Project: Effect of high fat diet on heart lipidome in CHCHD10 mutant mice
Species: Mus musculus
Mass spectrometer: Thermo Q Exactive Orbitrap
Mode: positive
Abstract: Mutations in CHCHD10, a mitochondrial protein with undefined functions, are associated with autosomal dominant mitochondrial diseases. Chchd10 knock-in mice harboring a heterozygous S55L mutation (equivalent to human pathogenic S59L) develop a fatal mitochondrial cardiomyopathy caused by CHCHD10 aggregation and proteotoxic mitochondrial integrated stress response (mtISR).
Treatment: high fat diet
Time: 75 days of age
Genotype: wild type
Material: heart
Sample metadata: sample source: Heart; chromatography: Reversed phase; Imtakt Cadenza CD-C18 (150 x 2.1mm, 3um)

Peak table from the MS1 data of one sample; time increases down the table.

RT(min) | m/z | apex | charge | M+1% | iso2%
19.91 | 596.5245 | 4.5e5 | - | - | -
19.91 | 870.6183 | 4.4e5 | - | - | -
19.91 | 553.3681 | 4.1e5 | - | - | -
19.91 | 960.7686 | 3.2e5 | - | - | -
19.91 | 534.4469 | 3.0e5 | - | - | -
19.91 | 658.5693 | 2.4e5 | - | - | -
19.93 | 663.4953 | 3.8e6 | 1 | 52 | -
19.93 | 846.6348 | 3.7e6 | 1 | 54 | -
19.93 | 816.5546 | 1.4e6 | 1 | 53 | -
19.93 | 860.6133 | 1.2e6 | 1 | 52 | -
19.93 | 610.6248 | 1.0e6 | 1 | 37 | -
19.93 | 339.2889 | 9.3e5 | - | - | -
19.93 | 665.5104 | 9.1e5 | 1 | 55 | -
19.93 | 921.5909 | 9.1e5 | 1 | 47 | -
19.93 | 581.5722 | 7.4e5 | - | - | -
19.93 | 575.4902 | 6.8e5 | 1 | 27 | -
19.93 | 595.5875 | 6.5e5 | - | - | -
19.93 | 596.6088 | 5.8e5 | - | - | -
19.93 | 582.5939 | 4.7e5 | - | - | -
19.93 | 736.5433 | 4.5e5 | - | - | -
19.93 | 914.7231 | 4.2e5 | - | - | -
19.93 | 340.2925 | 3.6e5 | - | - | -
19.93 | 878.5865 | 3.1e5 | - | - | -
19.93 | 644.5317 | 2.9e5 | - | - | -
19.93 | 560.4705 | 2.5e5 | - | - | -
19.95 | 705.4854 | 2.7e6 | 1 | 47 | 27
19.95 | 777.6174 | 1.9e6 | - | - | -
19.95 | 736.5861 | 1.1e6 | 1 | 67 | 20
19.95 | 849.5967 | 1.1e6 | 1 | 63 | 30
19.95 | 876.6437 | 4.3e5 | - | - | -
19.95 | 741.5415 | 3.3e5 | - | - | -
19.95 | 784.6211 | 2.5e5 | - | - | -
19.97 | 852.6465 | 2.7e6 | 1 | 55 | 16
19.97 | 584.5610 | 1.5e6 | 1 | 44 | -
19.97 | 865.5721 | 7.8e5 | - | - | -
19.97 | 606.5428 | 5.7e5 | 1 | 38 | -
19.97 | 902.8149 | 4.9e5 | - | - | -
19.97 | 830.5655 | 4.6e5 | 1 | 57 | -
19.97 | 574.5169 | 4.1e5 | - | - | -
19.97 | 611.1848 | 4.1e5 | - | - | -
